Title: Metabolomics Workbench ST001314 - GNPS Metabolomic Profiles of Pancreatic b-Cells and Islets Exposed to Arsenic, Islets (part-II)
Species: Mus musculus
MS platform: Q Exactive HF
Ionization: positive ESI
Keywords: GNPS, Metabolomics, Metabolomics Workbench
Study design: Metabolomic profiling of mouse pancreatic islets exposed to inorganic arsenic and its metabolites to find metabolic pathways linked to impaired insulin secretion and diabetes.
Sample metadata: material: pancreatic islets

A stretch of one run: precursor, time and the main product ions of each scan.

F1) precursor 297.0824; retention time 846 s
285.0442 : 11; 283.0304 : 100; 282.9234 : 7; 282.0518 : 6; 281.0512 : 50; 279.2334 : 10; 271.8771 : 6; 269.9099 : 7; 268.9153 : 14; 266.9961 : 31; 265.1754 : 7; 265.0236 : 17; 253.8625 : 6; 250.9024 : 12; 237.9082 : 6; 225.0434 : 13; 194.9103 : 9; 176.9009 : 6; 91.0572 : 11; 84.9594 : 16; 73.0469 : 15; 60.0810 : 34

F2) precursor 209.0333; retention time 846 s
181.0030 : 4; 177.0086 : 6; 162.9966 : 24; 162.9595 : 3; 149.0118 : 2; 144.9896 : 8; 144.9486 : 2; 134.9973 : 2; 120.9806 : 4; 116.9857 : 2; 102.9702 : 13; 100.9584 : 5; 98.9864 : 5; 84.9597 : 100

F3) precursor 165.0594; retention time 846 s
152.9692 : 9; 139.0270 : 5; 138.0305 : 10; 134.9964 : 8; 134.0356 : 7; 122.9586 : 6; 121.0164 : 22; 120.9807 : 7; 120.0200 : 45; 119.0188 : 8; 116.9858 : 8; 106.9637 : 34; 106.0040 : 5; 104.9634 : 5; 104.9483 : 35; 102.9701 : 14; 102.0093 : 9; 91.9395 : 9; 88.9904 : 5; 87.9935 : 5; 84.9596 : 100; 70.9802 : 8

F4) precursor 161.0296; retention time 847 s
147.0406 : 10; 147.0152 : 8; 146.9739 : 10; 133.0647 : 2; 133.0248 : 16; 132.9588 : 8; 129.0301 : 99; 127.0346 : 43; 119.0162 : 5; 115.0145 : 100; 114.9483 : 7; 113.0187 : 14; 97.0039 : 4; 96.9376 : 11; 95.0085 : 2

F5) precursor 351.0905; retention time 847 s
351.0894 : 100; 322.9107 : 4; 319.2202 : 2; 319.0777 : 1; 282.9024 : 1; 276.8716 : 2; 274.9786 : 1; 263.0611 : 2; 258.8611 : 1; 224.9393 : 1; 220.8836 : 2; 218.8690 : 3; 204.0878 : 5; 103.0540 : 1; 92.0527 : 1; 90.9764 : 3

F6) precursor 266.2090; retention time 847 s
253.1118 : 100; 251.9250 : 10; 241.1114 : 7; 238.9536 : 8; 237.9091 : 18; 235.1008 : 8; 227.1332 : 8; 224.9374 : 16; 220.9461 : 9; 220.9028 : 7; 206.9268 : 34; 188.9198 : 6; 176.9175 : 9; 160.0984 : 8; 158.9060 : 10; 140.8952 : 7; 131.0021 : 6; 98.9849 : 8; 84.9603 : 13; 71.9515 : 22; 70.9805 : 7; 56.9650 : 59

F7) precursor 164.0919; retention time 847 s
150.9689 : 17; 149.9727 : 14; 137.0295 : 11; 135.9565 : 13; 132.9583 : 25; 131.9615 : 25; 122.9741 : 9; 119.0190 : 100; 118.9429 : 12; 117.9458 : 63; 105.9349 : 11; 104.9634 : 74; 101.0084 : 40; 99.9351 : 78; 90.9478 : 16; 88.9684 : 35; 87.9716 : 15; 86.9928 : 11; 74.9527 : 15; 72.9371 : 15; 68.9822 : 17; 56.9424 : 10

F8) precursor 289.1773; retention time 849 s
279.1469 : 2; 265.1335 : 2; 261.1371 : 3; 260.9350 : 3; 258.0948 : 6; 247.1230 : 5; 242.9295 : 11; 220.9340 : 14; 202.0917 : 4; 201.0884 : 100; 90.9766 : 28; 84.9597 : 4

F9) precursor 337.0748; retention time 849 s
337.0746 : 100; 323.1218 : 1; 322.0522 : 1; 309.8972 : 1; 308.8906 : 3; 291.9342 : 1; 276.8752 : 1; 258.8624 : 1; 220.8841 : 1; 219.8727 : 1; 219.1426 : 1; 218.8677 : 5; 173.0956 : 1; 84.9598 : 1

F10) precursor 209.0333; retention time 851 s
181.0052 : 3; 177.0109 : 6; 162.9968 : 24; 162.9594 : 3; 149.0119 : 2; 144.9895 : 8; 120.9808 : 3; 102.9702 : 14; 100.9584 : 5; 98.9865 : 4; 84.9596 : 100

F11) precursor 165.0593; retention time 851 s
152.9691 : 9; 138.0304 : 10; 134.9961 : 7; 134.0358 : 6; 122.9580 : 7; 121.0163 : 22; 120.9804 : 8; 120.0200 : 48; 119.0186 : 8; 116.9858 : 8; 106.9637 : 39; 106.0041 : 6; 104.9632 : 5; 104.9482 : 37; 102.9701 : 14; 102.0093 : 9; 91.9396 : 10; 88.9905 : 5; 87.9934 : 5; 84.9596 : 100; 70.9802 : 8; 56.9649 : 5

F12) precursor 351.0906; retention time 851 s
351.0911 : 100; 322.9098 : 5; 319.0767 : 2; 282.9105 : 1; 274.9757 : 1; 258.8602 : 1; 240.8457 : 1; 224.9418 : 1; 220.8865 : 2; 218.8696 : 3; 206.9290 : 1; 204.0855 : 4; 191.0155 : 1; 172.1144 : 1; 158.9331 : 1; 145.0651 : 1; 140.1420 : 1; 90.9771 : 2; 75.9013 : 1

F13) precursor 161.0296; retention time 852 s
147.0412 : 9; 147.0156 : 8; 146.9739 : 9; 133.0633 : 4; 133.0249 : 15; 132.9581 : 7; 129.0302 : 98; 127.0345 : 40; 119.0190 : 4; 115.0145 : 100; 114.9487 : 7; 113.0187 : 13; 97.0038 : 5; 96.9376 : 13; 95.0088 : 2

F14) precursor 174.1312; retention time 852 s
174.1285 : 100; 161.0100 : 19; 160.9612 : 9; 160.0140 : 38; 159.1034 : 3; 159.0158 : 4; 157.9970 : 3; 146.9953 : 2; 145.9977 : 3; 145.0894 : 2; 142.9490 : 5; 132.9787 : 2; 132.0811 : 11; 131.9820 : 4; 130.9814 : 2; 118.0673 : 6; 117.9657 : 3; 116.9666 : 3; 114.9645 : 3; 100.9385 : 2; 98.9594 : 32; 84.9436 : 3

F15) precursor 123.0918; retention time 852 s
123.0937 : 100; 120.9591 : 4; 118.9435 : 1; 113.0186 : 1; 109.9654 : 3; 108.9591 : 17; 107.9450 : 1; 106.9434 : 32; 96.0434 : 1; 95.9509 : 2; 95.0850 : 1; 94.9436 : 4; 93.9356 : 6; 90.9484 : 2; 83.0602 : 1; 81.0697 : 3; 78.9491 : 1; 77.9406 : 3; 76.9328 : 2; 67.0540 : 1; 60.9383 : 5; 59.9304 : 3

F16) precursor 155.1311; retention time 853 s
141.0135 : 55; 140.9408 : 3; 136.9532 : 4; 127.0345 : 14; 124.9538 : 4; 123.0034 : 10; 122.9747 : 7; 120.9588 : 3; 113.0188 : 100; 108.9899 : 3; 108.9590 : 27; 106.9434 : 27; 99.0031 : 11; 95.0079 : 6; 90.9033 : 3; 80.9927 : 3; 60.0809 : 28

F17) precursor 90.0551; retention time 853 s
90.0545 : 29; 72.0808 : 100

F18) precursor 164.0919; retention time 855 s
150.9687 : 16; 149.9725 : 15; 137.0292 : 11; 135.9566 : 11; 133.0344 : 8; 132.9583 : 23; 131.9615 : 24; 122.9740 : 9; 119.0189 : 100; 118.9429 : 11; 117.9457 : 61; 105.9347 : 10; 104.9633 : 65; 101.0083 : 41; 99.9351 : 75; 90.9477 : 12; 88.9683 : 30; 87.9715 : 16; 86.9926 : 11; 74.9527 : 13; 72.9371 : 14; 68.9822 : 16

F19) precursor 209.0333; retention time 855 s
181.0044 : 3; 177.0114 : 6; 162.9973 : 24; 162.9597 : 3; 144.9899 : 8; 134.9981 : 2; 120.9809 : 3; 116.9981 : 2; 102.9702 : 15; 100.9582 : 4; 98.9864 : 5; 84.9596 : 100

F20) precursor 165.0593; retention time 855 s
152.9693 : 9; 138.9534 : 6; 138.0306 : 11; 134.9966 : 7; 134.0355 : 7; 122.9584 : 7; 121.0163 : 24; 120.9804 : 9; 120.0200 : 50; 119.0190 : 9; 116.9857 : 8; 106.9637 : 40; 106.0038 : 6; 105.9655 : 5; 104.9482 : 42; 102.9703 : 15; 102.0092 : 10; 91.9396 : 10; 88.9906 : 6; 87.9934 : 6; 84.9596 : 100; 70.9802 : 9

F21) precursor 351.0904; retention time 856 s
351.0911 : 100; 322.9213 : 3; 319.2237 : 2; 294.8679 : 1; 282.9088 : 1; 276.8744 : 1; 274.9751 : 1; 230.8686 : 1; 220.8830 : 1; 218.8685 : 3; 204.0869 : 4; 191.0144 : 1; 155.0617 : 1; 145.0654 : 1; 103.0538 : 1; 90.9767 : 3; 80.9484 : 1

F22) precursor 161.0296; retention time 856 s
147.0407 : 8; 147.0150 : 8; 146.9734 : 8; 133.0250 : 15; 132.9584 : 6; 129.0302 : 97; 127.0345 : 41; 119.0161 : 4; 115.0145 : 100; 114.9485 : 6; 113.0188 : 13; 97.0039 : 5; 96.9376 : 11

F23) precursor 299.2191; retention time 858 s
299.2188 : 53; 285.0245 : 4; 283.0463 : 2; 282.2786 : 100; 84.9597 : 2

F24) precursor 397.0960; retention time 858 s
397.0955 : 30; 351.1976 : 4; 313.0382 : 4; 311.0809 : 8; 297.0640 : 61; 293.0704 : 5; 279.0536 : 31; 271.0840 : 11; 267.0919 : 3; 261.0440 : 3; 253.0745 : 40; 235.0636 : 13; 197.0125 : 5; 179.0022 : 4; 165.0225 : 2; 149.0487 : 7; 131.0376 : 7; 91.0543 : 100; 56.9653 : 2

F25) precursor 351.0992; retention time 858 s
337.2193 : 38; 322.9195 : 100; 319.2188 : 59; 274.9794 : 30; 258.8614 : 43; 218.8676 : 88; 204.0862 : 78; 191.0144 : 30; 155.0582 : 30; 92.0965 : 25; 90.9763 : 58

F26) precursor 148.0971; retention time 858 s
134.9960 : 2; 121.0276 : 5; 120.9809 : 4; 116.9857 : 3; 102.9701 : 15; 88.0754 : 5; 84.9595 : 100

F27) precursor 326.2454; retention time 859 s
279.9226 : 8; 266.9127 : 5; 261.9103 : 4; 251.0003 : 8; 248.9018 : 12; 247.9034 : 5; 230.8913 : 4; 220.9089 : 4; 192.9089 : 4; 174.9918 : 32; 98.9842 : 100; 84.9598 : 6; 60.0809 : 79

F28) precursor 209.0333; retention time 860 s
181.0042 : 3; 177.0071 : 6; 162.9962 : 24; 162.9594 : 3; 144.9893 : 7; 144.9854 : 7; 120.9808 : 4; 116.9859 : 2; 102.9702 : 15; 100.9583 : 4; 98.9866 : 4; 84.9597 : 100

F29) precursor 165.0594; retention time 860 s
152.9692 : 10; 139.0272 : 6; 138.9535 : 6; 138.0306 : 11; 134.9964 : 7; 134.0355 : 8; 122.9585 : 7; 121.0163 : 25; 120.9804 : 9; 120.0200 : 51; 119.0190 : 9; 116.9856 : 8; 106.9637 : 42; 104.9633 : 6; 104.9482 : 44; 102.9703 : 14; 102.0094 : 9; 91.9396 : 11; 88.9903 : 6; 87.9936 : 6; 84.9596 : 100; 70.9801 : 9

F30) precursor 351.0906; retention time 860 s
351.0903 : 100; 337.2313 : 1; 322.9216 : 3; 319.2223 : 1; 294.8759 : 1; 282.9043 : 1; 276.8673 : 1; 274.9722 : 1; 258.8639 : 1; 220.8840 : 1; 218.8679 : 3; 204.0884 : 3; 191.0170 : 1; 140.1434 : 1; 90.9770 : 3; 85.0248 : 1

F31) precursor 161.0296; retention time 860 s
147.0412 : 10; 147.0154 : 7; 146.9734 : 8; 133.0250 : 13; 132.9585 : 6; 129.0302 : 97; 127.0345 : 41; 119.0166 : 5; 115.0145 : 100; 114.9483 : 6; 113.0188 : 13; 97.0039 : 4; 96.9375 : 11; 95.0083 : 3

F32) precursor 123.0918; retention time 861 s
123.0936 : 100; 120.9589 : 3; 118.9433 : 1; 113.0186 : 1; 109.9659 : 3; 108.9593 : 17; 107.9456 : 1; 106.9434 : 32; 99.0029 : 1; 96.0439 : 1; 95.9509 : 3; 94.9441 : 4; 93.9356 : 5; 90.9481 : 2; 83.0604 : 1; 81.0696 : 3; 80.0491 : 1; 77.9410 : 4; 76.9325 : 1; 60.9381 : 5; 59.9406 : 1; 59.9303 : 3

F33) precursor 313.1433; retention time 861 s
300.0623 : 7; 299.2584 : 2; 299.0610 : 42; 297.0450 : 2; 283.0306 : 6; 281.0483 : 6; 149.0232 : 50; 95.0855 : 2; 92.0575 : 3; 91.0542 : 100; 60.0811 : 2; 57.0701 : 3

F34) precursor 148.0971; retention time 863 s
134.9962 : 2; 121.0275 : 6; 120.9809 : 4; 116.9859 : 3; 102.9702 : 15; 88.0757 : 5; 84.9596 : 100

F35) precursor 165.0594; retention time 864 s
152.9691 : 10; 139.0270 : 6; 138.9531 : 6; 138.0305 : 12; 134.9964 : 7; 134.0354 : 8; 122.9582 : 7; 121.0163 : 27; 120.9804 : 9; 120.0199 : 52; 119.0188 : 9; 116.9858 : 8; 106.9636 : 42; 106.0039 : 6; 104.9482 : 43; 102.9701 : 15; 102.0092 : 10; 91.9396 : 11; 88.9904 : 7; 87.9935 : 6; 84.9596 : 100; 70.9801 : 10

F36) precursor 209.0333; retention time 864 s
181.0031 : 3; 177.0107 : 6; 162.9958 : 26; 162.9592 : 4; 144.9895 : 7; 134.9973 : 2; 120.9804 : 3; 102.9701 : 14; 100.9582 : 5; 98.9865 : 4; 84.9596 : 100

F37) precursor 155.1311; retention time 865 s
141.0134 : 54; 136.9538 : 3; 127.0345 : 12; 127.0022 : 3; 124.9540 : 5; 123.0035 : 9; 122.9749 : 8; 120.9591 : 4; 118.9425 : 3; 113.0188 : 100; 111.0222 : 2; 108.9871 : 4; 108.9590 : 32; 106.9434 : 30; 99.0032 : 10; 95.0082 : 6; 90.9476 : 3; 90.9036 : 3; 80.9924 : 3; 60.0809 : 33

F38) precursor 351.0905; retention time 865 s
351.0907 : 100; 336.0686 : 1; 323.9329 : 1; 322.9216 : 3; 319.2234 : 2; 308.9003 : 1; 304.9470 : 1; 282.9025 : 1; 276.8730 : 1; 274.9779 : 1; 258.8646 : 1; 220.8847 : 2; 218.8691 : 3; 204.0889 : 3; 191.0154 : 2; 90.9768 : 3; 71.0846 : 1; 50.9573 : 1

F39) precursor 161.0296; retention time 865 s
147.0408 : 10; 147.0149 : 8; 146.9741 : 8; 133.0248 : 14; 132.9586 : 7; 129.0301 : 98; 127.0345 : 41; 119.0156 : 4; 115.0144 : 100; 114.9484 : 6; 113.0187 : 13; 97.0033 : 5; 96.9375 : 12; 95.0086 : 2

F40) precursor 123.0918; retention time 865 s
123.0936 : 100; 120.9593 : 4; 118.9434 : 1; 113.0205 : 1; 111.9470 : 1; 109.9662 : 2; 108.9592 : 18; 107.9445 : 1; 106.9435 : 33; 99.0030 : 1; 96.9587 : 1; 95.9515 : 2; 94.9436 : 5; 93.9357 : 6; 90.9486 : 1; 83.0605 : 1; 81.0696 : 2; 80.0492 : 1; 77.9410 : 4; 76.9329 : 1; 60.9382 : 5; 59.9304 : 4

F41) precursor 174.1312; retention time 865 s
174.1280 : 100; 161.0099 : 19; 160.9607 : 9; 160.0139 : 37; 159.1037 : 3; 159.0153 : 4; 157.9983 : 2; 145.9975 : 3; 145.0886 : 2; 142.9493 : 5; 132.9784 : 2; 132.0813 : 10; 131.9820 : 4; 130.9826 : 2; 118.0672 : 6; 117.9659 : 3; 116.9665 : 3; 114.9642 : 3; 100.9383 : 2; 98.9594 : 30; 96.9636 : 2; 84.9439 : 3

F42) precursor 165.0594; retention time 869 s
152.9691 : 10; 139.0273 : 6; 138.9535 : 6; 138.0303 : 11; 134.9962 : 7; 134.0356 : 8; 122.9585 : 6; 121.0163 : 29; 120.9805 : 9; 120.0199 : 56; 119.0188 : 9; 116.9858 : 8; 106.9636 : 44; 106.0040 : 6; 104.9481 : 46; 102.9702 : 13; 102.0093 : 10; 91.9394 : 11; 88.9904 : 7; 87.9934 : 6; 84.9596 : 100; 70.9801 : 11

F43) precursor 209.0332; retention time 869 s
181.0031 : 3; 177.0112 : 6; 162.9960 : 25; 162.9595 : 4; 144.9897 : 8; 144.9487 : 2; 120.9809 : 3; 116.9979 : 2; 102.9701 : 14; 100.9583 : 5; 98.9866 : 4; 84.9596 : 100

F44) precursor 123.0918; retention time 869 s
123.0936 : 100; 120.9593 : 3; 118.9423 : 1; 111.9449 : 1; 109.9655 : 2; 108.9593 : 17; 107.9453 : 1; 106.9435 : 33; 96.0442 : 1; 95.9508 : 2; 95.0852 : 2; 94.9437 : 4; 93.9355 : 6; 90.9484 : 2; 83.0598 : 1; 81.0694 : 3; 80.0492 : 2; 77.9410 : 3; 76.9323 : 1; 67.0541 : 1; 60.9382 : 5; 59.9306 : 3

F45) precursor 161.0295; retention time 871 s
147.0406 : 10; 147.0149 : 8; 146.9735 : 9; 133.0247 : 14; 132.9585 : 6; 129.0301 : 96; 127.0345 : 42; 119.0168 : 5; 115.0145 : 100; 114.9481 : 6; 113.0187 : 13; 97.0036 : 5; 96.9377 : 11

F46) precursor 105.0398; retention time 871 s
88.0757 : 100; 72.0787 : 6; 70.0651 : 44; 60.0446 : 10

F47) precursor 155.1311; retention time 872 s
141.0136 : 54; 140.9416 : 2; 136.9536 : 4; 127.0346 : 13; 127.0002 : 2; 124.9541 : 5; 123.0037 : 9; 122.9750 : 8; 120.9593 : 5; 118.9422 : 3; 113.0189 : 100; 111.0229 : 2; 108.9872 : 3; 108.9591 : 31; 106.9435 : 29; 99.0032 : 10; 95.0080 : 6; 93.9354 : 2; 90.9487 : 2; 90.9031 : 4; 80.9926 : 3; 60.0810 : 35

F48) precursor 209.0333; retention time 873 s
181.0039 : 3; 177.0111 : 6; 162.9964 : 24; 162.9596 : 4; 149.0133 : 2; 144.9849 : 8; 144.9486 : 2; 134.9973 : 2; 120.9811 : 3; 116.9859 : 2; 102.9702 : 15; 100.9581 : 5; 98.9869 : 4; 84.9597 : 100

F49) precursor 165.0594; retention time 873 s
152.9689 : 10; 139.0269 : 6; 138.9536 : 6; 138.0305 : 12; 134.9964 : 7; 134.0354 : 8; 122.9579 : 8; 121.0163 : 28; 120.9806 : 8; 120.0199 : 57; 119.0189 : 9; 116.9856 : 8; 106.9637 : 48; 106.0039 : 6; 104.9482 : 49; 102.9702 : 13; 102.0093 : 10; 91.9397 : 12; 88.9904 : 7; 87.9936 : 6; 84.9596 : 100; 70.9802 : 11

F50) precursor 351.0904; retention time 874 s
351.0895 : 100; 337.2008 : 5; 322.9199 : 4; 319.2173 : 4; 308.8968 : 1; 307.1874 : 3; 282.9041 : 1; 279.1566 : 1; 276.8669 : 1; 220.8844 : 2; 218.8678 : 4; 204.0869 : 4; 191.0160 : 1; 155.0595 : 1; 155.0293 : 2; 95.0852 : 2; 90.9765 : 3; 85.1018 : 1; 71.0849 : 1

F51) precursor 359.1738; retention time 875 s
359.1701 : 30; 345.1950 : 3; 331.1777 : 7; 327.2002 : 4; 313.1647 : 24; 293.1610 : 4; 289.1675 : 9; 276.1558 : 2; 275.1522 : 83; 271.1573 : 10; 258.1454 : 3; 257.1417 : 100; 239.1306 : 15; 149.0118 : 4; 131.0017 : 7; 112.9911 : 5; 56.9648 : 3

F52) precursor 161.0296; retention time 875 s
147.0404 : 9; 147.0151 : 7; 146.9736 : 9; 133.0247 : 13; 132.9586 : 5; 129.0302 : 100; 127.0346 : 41; 119.0162 : 5; 115.0146 : 100; 114.9484 : 6; 113.0189 : 12; 97.0039 : 5; 96.9376 : 11

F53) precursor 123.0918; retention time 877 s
123.0935 : 100; 120.9592 : 3; 118.9431 : 1; 113.0186 : 1; 111.9463 : 1; 109.9660 : 3; 108.9592 : 18; 107.9452 : 2; 106.9435 : 33; 99.0034 : 1; 95.9512 : 2; 95.0495 : 1; 94.9435 : 4; 93.9356 : 6; 90.9489 : 1; 81.0696 : 4; 80.0494 : 1; 77.9412 : 4; 76.9330 : 1; 67.0549 : 1; 60.9380 : 5; 59.9306 : 4

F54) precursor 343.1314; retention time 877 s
343.1300 : 100; 329.9016 : 1; 329.2006 : 20; 325.1994 : 2; 315.8801 : 2; 311.8865 : 1; 311.1902 : 24; 303.8804 : 1; 297.8740 : 1; 293.1778 : 11; 263.8279 : 1; 240.2312 : 4; 237.0780 : 1; 163.1444 : 1; 161.0301 : 4; 95.0848 : 1; 84.9599 : 1

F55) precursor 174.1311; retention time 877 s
174.1286 : 100; 161.0100 : 19; 160.9609 : 10; 160.0141 : 36; 159.1048 : 3; 159.0157 : 4; 157.9991 : 2; 145.9976 : 3; 145.0886 : 2; 142.9491 : 6; 132.9789 : 2; 132.0813 : 11; 131.9819 : 3; 130.9821 : 2; 122.0091 : 2; 118.0676 : 6; 117.9657 : 2; 116.9673 : 3; 114.9643 : 3; 98.9595 : 32; 96.9635 : 2; 84.9439 : 3

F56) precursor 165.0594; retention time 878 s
152.9691 : 12; 139.0270 : 7; 138.9536 : 6; 138.0305 : 14; 134.9963 : 8; 134.0354 : 10; 122.9580 : 9; 121.0164 : 31; 120.9806 : 9; 120.0200 : 62; 119.0189 : 11; 116.9858 : 8; 106.9637 : 51; 106.0042 : 8; 104.9482 : 50; 102.9703 : 13; 102.0093 : 11; 91.9397 : 12; 88.9905 : 7; 87.9936 : 7; 84.9597 : 100; 70.9802 : 11

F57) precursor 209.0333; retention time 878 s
181.0041 : 3; 177.0104 : 6; 162.9958 : 23; 162.9593 : 4; 149.0116 : 2; 144.9848 : 7; 134.9971 : 2; 120.9806 : 3; 116.9863 : 3; 102.9701 : 14; 100.9583 : 5; 98.9866 : 4; 84.9596 : 100

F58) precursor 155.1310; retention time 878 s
141.0134 : 55; 136.9545 : 3; 127.0343 : 12; 124.9541 : 4; 123.0032 : 10; 122.9745 : 8; 122.9297 : 2; 120.9590 : 5; 118.9419 : 3; 113.0187 : 100; 111.0230 : 2; 109.9651 : 2; 108.9900 : 4; 108.9589 : 34; 106.9433 : 35; 99.0031 : 10; 95.0081 : 6; 93.9352 : 3; 90.9486 : 2; 90.9035 : 3; 80.9926 : 4; 60.0809 : 38

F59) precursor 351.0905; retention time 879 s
351.0892 : 100; 322.9089 : 7; 319.2273 : 7; 308.9021 : 2; 276.8716 : 2; 274.9772 : 2; 258.8587 : 2; 234.8962 : 1; 220.8826 : 3; 218.8675 : 5; 218.8058 : 2; 204.0876 : 5; 186.9261 : 1; 140.1431 : 2; 90.9763 : 4

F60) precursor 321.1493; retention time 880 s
321.1494 : 100; 289.1435 : 2; 275.1147 : 3; 265.1320 : 4; 261.1388 : 3; 247.9064 : 2; 247.1210 : 8; 221.0553 : 5; 203.0445 : 4; 173.0784 : 6; 166.0330 : 1; 153.0593 : 1; 146.9815 : 15; 109.1016 : 1; 84.9597 : 3; 72.9166 : 1

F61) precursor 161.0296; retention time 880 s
147.0405 : 9; 147.0149 : 7; 146.9740 : 9; 133.0247 : 13; 132.9587 : 6; 129.0301 : 95; 127.0344 : 40; 119.0170 : 5; 115.0145 : 100; 114.9486 : 6; 113.0188 : 14; 97.0039 : 4; 96.9377 : 10

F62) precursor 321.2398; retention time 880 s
321.2396 : 100; 293.1251 : 2; 289.1389 : 2; 279.1511 : 2; 276.1081 : 1; 275.1180 : 3; 265.1327 : 5; 261.1385 : 4; 247.1188 : 7; 232.9225 : 1; 229.1136 : 2; 221.0557 : 8; 203.0442 : 6; 173.0788 : 6; 146.9818 : 27; 84.9597 : 4; 57.9843 : 2

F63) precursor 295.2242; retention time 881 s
295.2253 : 100; 281.9140 : 2; 280.9217 : 4; 277.2178 : 2; 268.9028 : 5; 266.9134 : 8; 254.8875 : 5; 250.8941 : 5; 248.8999 : 12; 236.8767 : 6; 226.8952 : 5; 220.9071 : 3; 219.8742 : 2; 213.8893 : 2; 208.8837 : 5; 192.9102 : 7; 174.9000 : 6; 158.9634 : 2; 90.9766 : 2; 84.9594 : 7; 60.0809 : 50; 54.9377 : 2
